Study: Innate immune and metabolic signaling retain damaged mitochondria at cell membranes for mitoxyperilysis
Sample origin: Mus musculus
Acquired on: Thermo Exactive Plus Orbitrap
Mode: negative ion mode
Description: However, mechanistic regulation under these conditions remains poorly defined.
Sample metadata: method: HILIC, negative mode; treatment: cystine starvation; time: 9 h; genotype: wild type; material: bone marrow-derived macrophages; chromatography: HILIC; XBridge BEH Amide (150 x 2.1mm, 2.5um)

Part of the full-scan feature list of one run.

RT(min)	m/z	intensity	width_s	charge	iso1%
6.65	231.9432	3.6e4	52	-	-
6.69	126.9049	4.6e4	42	-	-
6.73	61.9824	4.0e4	12	-	-
6.78	156.9963	3.6e4	50	-	-
6.98	158.9390	2.4e5	124	-	-
6.98	140.9863	2.1e5	32	1	1
7.03	189.0179	7.4e4	20	-	-
7.03	227.2014	4.7e4	55	-	-
7.07	157.1233	1.9e5	25	1	8
7.07	197.0487	1.3e5	32	1	9
7.07	171.1390	1.2e5	30	1	10
7.07	185.0123	9.3e4	39	-	-
7.07	185.1181	8.4e4	12	1	10
7.07	233.0275	6.9e4	67	-	-
7.07	143.1076	4.9e4	35	-	-
7.07	185.1545	4.6e4	32	-	-
7.07	199.1702	4.5e4	35	-	-
7.07	126.9049	3.6e4	27	-	-
7.11	229.0384	1.7e5	29	1	8
7.15	288.9912	2.3e5	12	1	4
7.15	163.8964	2.2e5	34	-	-
7.19	165.8943	2.1e5	32	-	-
7.19	197.0486	1.3e5	19	1	8
7.19	80.9353	4.5e4	10	-	-
7.23	80.9357	6.2e4	15	-	-
7.23	80.9078	5.5e4	10	-	-
7.23	78.9366	5.5e4	10	-	-
7.23	80.9074	5.1e4	15	-	-
7.23	78.9095	4.6e4	17	-	-
7.27	165.0225	1.6e5	19	-	-
7.27	128.9328	1.2e5	15	-	-
7.27	250.7655	9.6e4	17	-	-
7.27	181.8420	9.6e4	15	-	-
7.27	78.9108	9.5e4	10	-	-
7.27	80.9083	9.0e4	10	-	-
7.27	78.9372	8.2e4	12	-	-
7.27	80.8969	6.4e4	12	-	-
7.27	246.7695	5.7e4	17	-	-
7.27	78.9266	4.6e4	15	-	-
7.27	78.9098	4.0e4	12	-	-
